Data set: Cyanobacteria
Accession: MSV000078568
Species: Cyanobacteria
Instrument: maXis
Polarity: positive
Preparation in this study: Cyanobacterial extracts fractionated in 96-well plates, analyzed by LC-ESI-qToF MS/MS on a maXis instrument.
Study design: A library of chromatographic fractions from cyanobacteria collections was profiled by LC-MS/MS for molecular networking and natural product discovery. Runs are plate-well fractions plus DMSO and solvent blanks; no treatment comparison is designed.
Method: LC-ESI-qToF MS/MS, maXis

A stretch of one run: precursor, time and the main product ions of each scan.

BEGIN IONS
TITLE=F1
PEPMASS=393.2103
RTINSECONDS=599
158.9574 82
217.1024 98
349.1921 68
350.2631 78
357.2155 82
370.6754 90
377.2144 76
390.2636 76
391.0700 86
393.2076 999
END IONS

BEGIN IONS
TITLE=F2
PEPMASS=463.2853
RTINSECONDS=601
174.0993 647
237.1309 563
242.2742 661
311.1927 872
393.2074 999
399.2633 661
423.2606 689
452.7860 661
460.7959 675
461.2574 605
END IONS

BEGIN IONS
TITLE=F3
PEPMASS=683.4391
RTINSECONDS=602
158.9594 176
161.0818 81
321.8215 121
414.7814 91
503.3347 81
504.2371 93
613.3278 103
645.3979 87
679.9017 91
683.4296 999
END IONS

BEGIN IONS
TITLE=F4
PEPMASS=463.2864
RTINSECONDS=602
151.9666 269
178.9540 230
226.9512 455
337.1532 348
382.2357 215
393.2097 225
447.3971 220
461.2976 485
461.3591 235
463.2842 999
END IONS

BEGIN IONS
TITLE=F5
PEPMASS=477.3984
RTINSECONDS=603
218.8618 749
237.1089 749
256.2937 816
262.9188 816
301.1728 816
322.2859 766
391.2104 999
417.2171 866
437.3392 766
466.2455 999
END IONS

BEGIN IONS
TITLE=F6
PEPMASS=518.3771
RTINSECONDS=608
226.9527 218
270.3123 202
305.1273 264
361.1901 983
362.1938 224
417.2494 197
473.3116 999
474.3209 426
516.5082 186
518.3757 264
END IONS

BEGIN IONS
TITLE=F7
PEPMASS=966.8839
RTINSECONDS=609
226.9480 107
266.9629 56
409.1194 56
421.9356 64
492.5405 93
494.5646 999
495.2964 467
495.5654 429
496.2999 306
496.5672 66
END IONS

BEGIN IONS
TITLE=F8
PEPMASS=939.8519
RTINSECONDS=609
226.9465 190
401.9410 108
446.8979 99
466.5322 999
467.5359 316
469.3338 99
495.2910 113
522.5959 250
523.6064 110
524.5881 117
END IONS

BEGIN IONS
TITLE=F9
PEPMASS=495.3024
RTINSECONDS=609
158.9652 15
226.9483 43
362.9261 12
409.1384 12
452.3326 10
453.4943 11
453.7808 10
492.5439 22
493.5417 10
495.2982 999
END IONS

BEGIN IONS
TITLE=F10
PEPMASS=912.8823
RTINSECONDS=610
219.1042 77
226.9475 263
362.9185 132
442.8679 90
494.5651 95
502.7385 95
522.5952 999
523.5984 201
676.7371 77
777.4943 77
END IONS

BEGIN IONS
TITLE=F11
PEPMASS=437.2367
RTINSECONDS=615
183.0596 87
233.0299 85
252.8699 109
320.8627 82
343.0788 75
406.2220 82
406.7276 95
434.3438 79
435.2112 125
437.2337 999
END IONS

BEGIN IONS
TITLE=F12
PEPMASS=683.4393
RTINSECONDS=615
129.9828 81
226.9493 166
264.9246 94
308.8873 90
478.9637 122
574.8046 96
615.0287 77
680.4494 90
681.2959 83
683.4310 999
END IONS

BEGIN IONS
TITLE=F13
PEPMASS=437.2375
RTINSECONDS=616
184.8843 128
237.9386 70
270.8835 86
320.8629 186
372.7908 85
406.2551 86
434.2038 75
435.1541 70
435.2952 73
437.2333 999
END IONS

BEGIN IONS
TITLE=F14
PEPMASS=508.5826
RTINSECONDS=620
226.9523 69
356.8135 42
421.2141 49
437.2328 55
438.2394 57
441.3087 53
492.3151 45
505.5518 42
506.4343 49
508.5790 999
END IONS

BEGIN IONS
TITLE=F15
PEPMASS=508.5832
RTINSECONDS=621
158.9651 76
184.8901 83
210.1099 74
229.0579 74
256.2938 73
306.8892 120
441.3198 74
475.3121 74
486.2704 68
508.5797 999
END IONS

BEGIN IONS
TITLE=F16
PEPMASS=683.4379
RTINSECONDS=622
76.9790 97
158.9576 88
262.9039 81
474.8133 79
481.9088 88
522.5847 90
567.8640 79
613.3817 106
679.4769 155
683.4351 999
END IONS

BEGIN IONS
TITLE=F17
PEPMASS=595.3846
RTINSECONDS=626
184.8909 92
216.9205 90
252.8709 258
362.9250 287
388.8374 139
401.2786 103
460.8006 88
525.2824 258
593.3221 103
595.3780 999
END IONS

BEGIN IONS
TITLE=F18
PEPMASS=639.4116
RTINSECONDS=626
183.0945 96
200.1080 87
282.3453 93
350.8527 89
502.3097 96
503.1532 89
552.4409 89
553.2832 104
636.4600 89
639.4074 999
END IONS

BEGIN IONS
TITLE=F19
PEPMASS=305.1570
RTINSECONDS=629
200.8692 60
214.1246 51
216.9033 47
295.0196 44
303.1002 182
303.1429 92
305.1550 999
END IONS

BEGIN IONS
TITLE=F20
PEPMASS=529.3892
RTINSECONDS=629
158.9651 69
187.0179 67
226.9514 264
325.0875 64
430.9047 124
487.3308 98
497.3224 73
526.2902 129
527.3931 170
529.3840 999
END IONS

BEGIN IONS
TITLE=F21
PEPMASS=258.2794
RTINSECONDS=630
133.0919 198
177.1056 198
189.0841 179
196.0661 188
202.1010 193
256.1609 217
258.2773 999
END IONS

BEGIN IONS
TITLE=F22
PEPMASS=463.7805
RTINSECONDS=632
90.9821 175
158.9576 347
163.0615 195
226.9518 385
275.1682 168
294.9342 160
352.8133 168
373.2014 164
428.2226 195
463.7771 999
END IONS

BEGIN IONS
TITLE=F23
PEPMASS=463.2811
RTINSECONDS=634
135.9753 280
158.9618 362
226.9523 606
347.1762 260
389.2741 275
393.2064 433
430.9099 387
432.9228 296
461.2978 438
463.2854 999
END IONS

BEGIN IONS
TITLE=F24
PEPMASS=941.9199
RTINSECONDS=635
226.9480 303
265.9578 95
362.9206 78
494.5653 130
495.5642 84
522.5950 999
523.5982 396
524.5957 80
702.8837 115
771.4856 103
END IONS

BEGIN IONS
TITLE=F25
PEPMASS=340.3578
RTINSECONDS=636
131.0695 25
268.2942 25
285.3026 32
291.1516 39
291.8755 25
340.3546 999
END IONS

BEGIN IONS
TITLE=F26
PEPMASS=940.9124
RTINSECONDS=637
226.9497 214
265.9748 51
494.5637 59
521.5903 46
522.5941 999
523.5959 436
524.5972 94
537.2399 49
566.9013 46
937.5668 65
END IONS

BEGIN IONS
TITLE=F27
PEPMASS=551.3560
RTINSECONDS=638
117.0880 98
214.1304 139
272.1555 100
282.2755 91
481.2609 186
482.2572 86
523.3082 86
548.3606 88
549.3279 91
551.3538 999
END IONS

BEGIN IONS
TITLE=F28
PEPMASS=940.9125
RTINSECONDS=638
161.1381 30
226.9513 107
242.9285 29
362.9285 60
522.5945 999
523.6002 442
524.5972 123
524.6558 35
605.9070 33
630.4208 29
END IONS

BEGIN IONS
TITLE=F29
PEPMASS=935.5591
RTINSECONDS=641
158.9728 74
226.9514 85
441.2979 113
442.2999 56
480.5466 57
520.2398 63
520.5828 56
522.5947 999
523.6002 165
935.5460 116
END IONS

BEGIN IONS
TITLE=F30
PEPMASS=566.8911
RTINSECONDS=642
158.9617 761
159.9628 335
226.9498 889
230.9322 311
245.9342 341
294.9405 384
362.9265 999
363.9300 384
430.9124 652
565.3560 676
END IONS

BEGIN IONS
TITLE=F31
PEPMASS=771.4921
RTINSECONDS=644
158.9627 243
226.9503 459
362.9240 197
430.9117 297
441.2821 120
469.9213 133
498.9024 402
566.8862 203
769.4510 115
771.4840 999
END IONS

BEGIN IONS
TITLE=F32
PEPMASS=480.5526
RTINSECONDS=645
188.1030 22
205.0831 27
207.1089 27
270.1500 26
343.8871 23
441.2968 271
442.2196 24
442.2990 82
478.2750 26
480.5481 999
END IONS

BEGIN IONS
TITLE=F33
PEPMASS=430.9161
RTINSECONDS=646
127.1440 90
155.0647 83
158.9615 289
226.9497 999
227.9572 118
290.0329 85
334.3468 83
365.0987 88
429.1625 123
429.3159 197
END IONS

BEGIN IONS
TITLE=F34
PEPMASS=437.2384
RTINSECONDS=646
156.0751 68
184.8888 231
252.8710 62
321.8733 76
337.1660 76
346.7758 73
370.2662 63
434.2159 67
435.2225 113
437.2346 999
END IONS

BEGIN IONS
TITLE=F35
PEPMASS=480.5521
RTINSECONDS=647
257.1264 38
363.9195 30
368.3983 32
412.9117 31
441.2954 267
442.3026 108
461.4797 28
477.1873 29
477.2742 28
480.5473 999
END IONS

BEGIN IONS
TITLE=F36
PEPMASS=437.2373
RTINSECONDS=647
161.8105 78
177.1590 67
232.8958 68
242.2862 81
252.8742 68
293.1382 82
309.3241 71
320.8546 170
393.9598 70
437.2321 999
END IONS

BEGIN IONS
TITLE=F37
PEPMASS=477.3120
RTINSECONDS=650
133.0869 505
338.9725 463
366.1363 453
382.9176 505
474.4259 453
475.2239 453
475.2857 649
475.3590 474
475.7815 906
477.3049 999
END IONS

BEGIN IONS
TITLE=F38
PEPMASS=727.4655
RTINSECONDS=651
226.9480 73
252.8795 88
271.0732 68
280.0198 70
315.1668 69
320.8650 84
524.8313 75
685.4354 200
699.2798 77
727.4618 999
END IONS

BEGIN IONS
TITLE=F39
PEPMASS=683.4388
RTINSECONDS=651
173.0824 61
226.9514 194
241.9308 71
253.8758 63
323.8652 63
441.2072 65
613.3369 123
662.7485 68
680.4083 83
683.4320 999
END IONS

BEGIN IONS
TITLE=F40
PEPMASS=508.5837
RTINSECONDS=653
209.1218 28
226.9480 37
268.2953 32
282.3076 42
306.8904 38
369.8821 24
437.2318 39
441.2944 137
442.2998 49
508.5797 999
END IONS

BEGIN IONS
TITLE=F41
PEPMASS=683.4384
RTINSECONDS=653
158.9716 115
184.8823 65
226.9499 160
265.9642 72
348.7878 62
619.3519 64
679.4961 64
680.4614 67
681.4356 72
683.4359 999
END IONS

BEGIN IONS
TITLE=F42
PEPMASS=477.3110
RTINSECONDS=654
120.9838 569
221.1401 526
226.9545 494
337.1699 483
400.2042 483
441.2599 505
459.2667 730
474.3528 634
475.3065 999
477.3164 591
END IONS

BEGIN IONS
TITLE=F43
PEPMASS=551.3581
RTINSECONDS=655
130.0174 880
140.1113 931
184.9306 914
198.1383 830
257.0282 830
314.7468 846
465.3581 863
481.3807 999
508.6700 796
548.4783 846
END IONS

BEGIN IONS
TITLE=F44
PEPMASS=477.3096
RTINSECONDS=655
134.0152 692
149.0568 768
227.0015 599
306.9731 615
432.3799 753
441.8645 630
451.2659 599
459.3876 999
475.4023 615
475.5648 630
END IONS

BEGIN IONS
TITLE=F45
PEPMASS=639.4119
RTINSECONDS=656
227.0705 563
363.1087 758
402.1446 861
527.2457 586
546.8294 563
569.5894 999
570.5996 793
584.1703 586
620.9917 586
637.7313 838
END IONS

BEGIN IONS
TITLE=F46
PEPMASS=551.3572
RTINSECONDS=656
173.2205 436
227.0637 636
258.2038 454
291.3374 481
481.4892 999
482.5000 890
492.7713 463
548.5952 445
549.6176 781
549.7141 536
END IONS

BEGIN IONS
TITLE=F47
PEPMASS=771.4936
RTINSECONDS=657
159.0421 309
165.0963 161
227.0615 999
363.1032 458
431.1237 491
470.1661 151
499.1496 312
567.1649 227
635.1897 161
736.8120 132
END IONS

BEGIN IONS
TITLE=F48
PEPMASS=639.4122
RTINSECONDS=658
130.0505 478
177.2027 487
227.0594 878
266.0929 538
378.8080 547
431.1292 634
569.5975 999
636.7390 417
637.7073 582
637.7610 582
END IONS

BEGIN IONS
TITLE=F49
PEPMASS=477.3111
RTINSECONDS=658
149.0993 999
159.0368 716
253.9926 749
295.2829 799
308.3663 716
331.2731 699
430.8582 666
459.1136 733
475.4534 733
475.5738 849
END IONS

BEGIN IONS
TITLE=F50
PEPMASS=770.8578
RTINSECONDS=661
159.0006 480
227.0058 999
295.0190 176
363.0119 273
431.0174 246
433.0234 167
499.0175 251
567.0350 354
635.0249 204
635.0643 148
END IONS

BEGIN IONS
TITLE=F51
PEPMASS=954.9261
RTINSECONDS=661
227.0045 126
266.0292 67
363.0160 99
431.0173 73
468.2268 58
470.0419 45
522.7245 999
523.7307 408
524.7292 103
525.5080 58
END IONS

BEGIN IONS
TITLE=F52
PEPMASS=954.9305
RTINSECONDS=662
226.9516 236
430.9121 63
438.4950 82
455.3007 47
520.5745 54
522.5958 999
523.5978 390
524.5908 89
568.9308 47
952.5552 55
END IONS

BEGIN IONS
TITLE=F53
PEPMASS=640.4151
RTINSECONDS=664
226.9997 863
283.3288 881
301.2414 681
326.9489 472
334.0451 599
569.4496 999
570.4438 618
637.4863 454
637.5241 545
638.3446 454
END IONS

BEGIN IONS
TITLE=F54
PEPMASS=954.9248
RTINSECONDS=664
159.0037 74
227.0019 220
361.2601 69
361.2903 72
431.0214 90
522.7210 999
523.7202 375
524.7371 295
567.0190 72
952.8090 102
END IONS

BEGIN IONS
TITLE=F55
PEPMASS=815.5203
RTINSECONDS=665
146.9542 213
227.0007 999
295.0087 213
363.0176 348
431.0243 252
455.4481 252
456.4267 230
463.3430 239
539.3823 243
745.6104 317
END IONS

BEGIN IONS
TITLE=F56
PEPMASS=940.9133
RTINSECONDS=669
158.9618 159
226.9480 561
498.8995 144
508.5742 188
509.5728 177
510.5516 159
522.5942 999
523.5920 153
634.8725 186
636.2809 274
END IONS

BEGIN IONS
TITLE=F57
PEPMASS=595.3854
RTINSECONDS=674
226.9489 147
362.9234 108
441.2205 161
442.2108 128
497.2760 689
498.2769 169
525.2845 150
553.3453 116
554.3585 94
595.3809 999
END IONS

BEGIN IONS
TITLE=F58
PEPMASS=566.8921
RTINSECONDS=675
158.9972 248
227.0016 999
266.0223 112
295.0038 220
327.2860 116
363.0118 375
431.0161 257
522.6926 145
529.9240 106
564.4866 173
END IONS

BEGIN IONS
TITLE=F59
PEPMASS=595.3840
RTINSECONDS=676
227.0062 146
363.0073 91
394.0425 103
441.3174 238
497.3954 999
498.3996 304
499.3977 91
525.4097 141
526.4071 119
593.5092 107
END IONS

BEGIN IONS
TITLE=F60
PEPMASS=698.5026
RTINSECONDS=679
119.1116 146
158.9988 192
227.0055 999
252.9461 118
363.0161 153
431.0193 367
499.0244 201
653.6083 118
654.6040 203
696.6163 144
END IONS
